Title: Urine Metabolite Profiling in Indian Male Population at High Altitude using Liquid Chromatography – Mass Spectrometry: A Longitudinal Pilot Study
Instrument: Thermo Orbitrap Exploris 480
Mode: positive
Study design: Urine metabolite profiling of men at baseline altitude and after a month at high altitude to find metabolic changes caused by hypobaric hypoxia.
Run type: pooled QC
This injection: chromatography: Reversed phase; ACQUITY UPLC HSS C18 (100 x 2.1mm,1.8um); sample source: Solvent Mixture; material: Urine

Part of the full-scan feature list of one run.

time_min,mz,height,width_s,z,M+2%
7.34,385.223,2.9e6,10,-,-
7.34,430.172,2.5e6,4,-,-
7.34,426.286,2.1e6,13,-,-
7.34,546.292,1.9e6,22,-,-
7.34,387.239,1.8e6,30,-,-
7.35,543.256,1.5e7,4,1,-
7.35,615.375,1.5e7,4,-,-
7.35,454.266,1.3e7,5,-,-
7.35,632.401,1.1e7,4,1,-
7.35,239.165,9.2e6,12,1,-
7.35,437.239,8.9e6,5,-,-
7.35,401.218,8.9e6,5,1,-
7.35,419.228,8.2e6,5,1,-
7.35,442.208,7.5e6,4,-,-
7.35,249.149,6.9e6,7,-,-
7.35,415.197,6.7e6,8,1,-
7.35,597.364,5.2e6,5,-,-
7.35,231.138,4.8e6,5,-,-
7.35,426.195,4.5e6,5,-,-
7.35,425.182,4.3e6,8,-,-
7.35,225.185,4.3e6,5,-,-
7.35,307.191,3.8e6,7,-,-
7.35,263.165,3.5e6,21,-,-
7.35,207.175,3.3e6,5,-,-
7.35,371.244,3.3e6,21,-,-
7.35,261.207,3.2e6,4,-,-
7.35,436.219,3.1e6,16,-,-
7.35,469.219,2.8e6,6,-,-
7.35,299.186,2.8e6,14,-,-
7.35,305.179,2.6e6,4,-,-
7.35,197.190,2.3e6,6,-,-
7.35,229.144,2.3e6,4,-,-
7.35,367.212,2.1e6,26,-,-
7.35,289.180,2.1e6,7,-,-
7.35,313.202,1.9e6,35,-,-
7.35,350.164,1.9e6,6,-,-
7.35,483.222,1.9e6,9,-,-
7.35,302.197,1.8e6,4,-,-
7.35,288.160,1.8e6,6,-,-
7.35,459.223,1.8e6,42,-,-
